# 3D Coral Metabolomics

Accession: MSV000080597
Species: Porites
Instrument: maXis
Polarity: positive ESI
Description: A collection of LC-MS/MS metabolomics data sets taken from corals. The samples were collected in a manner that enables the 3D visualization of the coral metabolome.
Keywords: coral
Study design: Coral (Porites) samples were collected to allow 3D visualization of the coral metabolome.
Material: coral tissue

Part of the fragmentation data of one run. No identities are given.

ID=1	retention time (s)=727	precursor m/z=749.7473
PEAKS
254.820|22%
372.736|37%
374.732|85%
425.737|28%
427.740|28%
428.696|54%
430.697|100%
432.691|90%
478.737|20%
481.691|24%
483.697|41%
485.692|22%
486.656|29%
488.650|37%

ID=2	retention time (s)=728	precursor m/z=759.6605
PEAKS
254.822|33%
256.821|50%
370.737|29%
372.738|28%
428.700|51%
430.695|40%
432.699|44%
434.687|40%
486.652|30%
488.652|58%
490.651|100%
546.615|72%
548.608|65%
550.607|53%

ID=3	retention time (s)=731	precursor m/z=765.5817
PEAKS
254.823|49%
256.820|97%
370.745|42%
372.739|52%
430.696|50%
432.692|63%
434.691|37%
486.661|40%
488.657|45%
490.652|76%
548.614|49%
550.605|100%
552.600|47%
606.569|34%

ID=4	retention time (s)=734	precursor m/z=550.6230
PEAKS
196.860|19%
198.861|19%
233.021|10%
252.280|11%
256.087|9%
280.128|9%
297.356|10%
304.102|10%
308.102|10%
337.100|9%
343.171|10%
376.210|9%
437.343|10%
550.626|100%

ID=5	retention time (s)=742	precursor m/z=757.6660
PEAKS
198.865|30%
256.821|44%
258.818|21%
314.778|27%
372.738|38%
430.698|52%
432.693|56%
434.688|44%
436.692|23%
486.664|45%
488.659|100%
490.652|79%
546.609|45%
548.610|35%

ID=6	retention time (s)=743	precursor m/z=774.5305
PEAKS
200.858|30%
254.822|45%
256.818|100%
312.783|35%
370.744|31%
374.735|39%
428.699|32%
430.697|63%
432.693|65%
434.692|34%
488.654|45%
546.613|29%
548.610|58%
550.604|45%

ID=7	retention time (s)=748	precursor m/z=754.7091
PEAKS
254.825|44%
256.817|24%
372.735|28%
428.701|24%
430.695|61%
432.694|100%
434.692|56%
485.700|22%
486.659|50%
487.685|24%
488.656|79%
490.651|55%
492.654|44%
543.649|24%

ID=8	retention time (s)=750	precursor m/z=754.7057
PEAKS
254.825|38%
256.815|43%
258.824|33%
370.744|41%
374.736|35%
376.727|27%
428.697|49%
430.695|92%
432.694|91%
434.690|99%
436.689|27%
486.656|57%
488.658|100%
546.618|38%

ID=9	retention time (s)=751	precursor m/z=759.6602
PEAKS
254.820|59%
256.819|19%
312.781|25%
370.743|33%
428.694|24%
430.696|100%
432.695|43%
434.686|27%
486.656|23%
488.656|32%
490.651|92%
492.652|55%
546.614|61%
548.610|51%

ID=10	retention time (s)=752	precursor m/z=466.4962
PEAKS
89.056|12%
90.968|11%
104.008|12%
135.007|12%
147.014|40%
151.094|13%
154.119|12%
242.243|16%
255.283|13%
298.063|12%
313.021|14%
313.102|14%
348.978|14%
466.497|100%

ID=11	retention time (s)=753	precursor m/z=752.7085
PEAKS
256.820|27%
374.736|21%
376.727|30%
378.737|23%
428.700|40%
430.695|95%
432.693|42%
434.690|52%
483.700|23%
485.695|20%
486.659|21%
488.656|100%
490.655|64%
538.701|20%

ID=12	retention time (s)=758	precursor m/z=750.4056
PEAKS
254.821|30%
374.734|48%
376.729|34%
427.740|30%
428.699|56%
430.694|98%
432.697|37%
434.686|25%
485.695|24%
486.658|24%
709.379|100%
710.382|64%
711.379|76%
712.388|36%

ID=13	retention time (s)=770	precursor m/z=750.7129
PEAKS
196.858|24%
254.825|36%
314.783|33%
372.737|43%
374.735|48%
376.732|26%
425.742|25%
428.697|54%
430.694|100%
432.694|56%
434.693|21%
486.658|33%
487.694|24%
488.653|38%

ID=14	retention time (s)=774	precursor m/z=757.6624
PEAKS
254.822|38%
256.823|39%
258.821|23%
372.739|45%
378.735|21%
428.702|31%
430.698|44%
432.695|32%
434.689|43%
488.655|98%
490.652|100%
544.616|40%
546.613|65%
548.617|36%

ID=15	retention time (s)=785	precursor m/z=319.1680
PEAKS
131.059|7%
166.103|7%
212.111|11%
213.115|28%
236.155|10%
237.111|12%
238.113|12%
249.772|8%
251.131|8%
263.123|10%
278.140|13%
279.135|8%
303.132|12%
319.167|100%

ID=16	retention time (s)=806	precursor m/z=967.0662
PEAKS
115.036|10%
163.111|10%
530.729|14%
648.562|11%
680.556|11%
708.509|10%
745.450|13%
800.593|11%
819.540|15%
846.626|12%
906.195|10%
922.010|100%
922.087|10%
923.022|20%

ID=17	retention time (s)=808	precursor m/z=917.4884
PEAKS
124.032|72%
168.063|67%
218.916|64%
254.046|75%
630.630|59%
651.247|100%
654.991|53%
656.962|83%
673.578|72%
751.688|59%
769.229|74%
791.546|58%
829.609|58%
876.558|62%

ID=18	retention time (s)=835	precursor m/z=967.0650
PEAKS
125.030|15%
137.065|12%
168.058|11%
322.213|11%
390.717|14%
584.285|14%
758.729|13%
767.697|11%
769.460|11%
921.608|11%
922.003|100%
922.114|14%
923.004|28%
923.067|11%
